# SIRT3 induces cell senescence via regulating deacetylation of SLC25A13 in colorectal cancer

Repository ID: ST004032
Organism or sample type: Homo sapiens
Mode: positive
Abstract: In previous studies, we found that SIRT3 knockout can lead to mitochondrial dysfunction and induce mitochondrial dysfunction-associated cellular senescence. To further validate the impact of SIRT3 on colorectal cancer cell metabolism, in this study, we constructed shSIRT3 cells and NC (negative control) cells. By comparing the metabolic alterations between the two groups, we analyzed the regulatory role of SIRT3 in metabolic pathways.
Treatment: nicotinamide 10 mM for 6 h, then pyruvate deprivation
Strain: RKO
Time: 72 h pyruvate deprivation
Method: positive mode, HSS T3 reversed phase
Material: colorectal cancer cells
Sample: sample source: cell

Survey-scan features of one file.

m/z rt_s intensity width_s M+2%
476.3557 796 7.2e5 4 -
237.2200 796 6.4e5 7 -
822.5175 796 4.8e5 6 -
707.4887 796 4.1e5 8 -
850.5492 796 3.9e5 8 -
381.2978 796 3.9e5 7 -
103.1310 796 3.3e5 15 -
504.3871 796 3.2e5 4 -
619.4355 797 9.7e5 10 -
663.4620 797 6.0e5 8 -
111.5215 797 4.5e5 4 -
217.1036 798 3.8e5 17 -
531.3839 799 1.9e6 10 -
575.4097 799 1.4e6 10 -
331.2824 799 1.0e6 4 -
313.2719 799 6.1e5 4 -
254.2464 799 4.6e5 7 -
634.3847 799 4.4e5 4 -
311.2538 799 4.3e5 7 -
443.3318 800 3.6e6 11 -
399.3058 800 3.1e6 10 -
487.3579 800 2.5e6 10 -
355.2798 800 1.9e6 10 -
537.3074 800 1.4e6 6 -
270.2775 800 1.1e6 5 -
147.0861 800 8.9e5 12 -
515.3257 800 5.8e5 6 -
124.0828 800 4.7e5 17 -
422.3814 800 3.6e5 4 -
450.4281 800 3.4e5 14 -
360.2545 801 9.7e5 6 -
298.3087 801 8.9e5 8 -
394.2753 801 6.4e5 9 -
658.5060 801 5.5e5 13 -
702.5317 801 3.2e5 11 -
281.2459 802 1.3e6 6 -
263.2354 802 7.4e5 5 -
353.3225 802 3.8e5 7 -
374.2281 802 3.4e5 5 -
338.2668 802 2.0e6 5 -
